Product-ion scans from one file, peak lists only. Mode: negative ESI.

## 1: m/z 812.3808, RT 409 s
    812.381 (rel. int. 100)

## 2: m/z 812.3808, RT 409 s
    203.070 (rel. int. 21)
    334.108 (rel. int. 13)
    452.148 (rel. int. 24)
    479.132 (rel. int. 15)
    480.142 (rel. int. 18)
    496.138 (rel. int. 20)
    656.226 (rel. int. 100)
    674.237 (rel. int. 54)
    743.308 (rel. int. 17)

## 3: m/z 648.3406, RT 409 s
    202.079 (rel. int. 24)
    533.264 (rel. int. 100)

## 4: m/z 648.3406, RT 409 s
    533.265 (rel. int. 100)

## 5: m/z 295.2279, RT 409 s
    59.014 (rel. int. 29)
    202.079 (rel. int. 7)
    295.228 (rel. int. 100)

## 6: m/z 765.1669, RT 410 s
    579.117 (rel. int. 20)
    599.124 (rel. int. 25)
    765.166 (rel. int. 100)

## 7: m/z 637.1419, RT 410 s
    202.079 (rel. int. 24)
    637.143 (rel. int. 100)

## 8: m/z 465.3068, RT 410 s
    465.307 (rel. int. 100)

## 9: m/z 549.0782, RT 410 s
    549.078 (rel. int. 100)

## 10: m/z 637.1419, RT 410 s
    202.079 (rel. int. 16)
    637.142 (rel. int. 100)

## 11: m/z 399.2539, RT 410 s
    194.059 (rel. int. 69)
    399.254 (rel. int. 100)

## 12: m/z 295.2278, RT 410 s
    59.014 (rel. int. 36)
    295.228 (rel. int. 100)
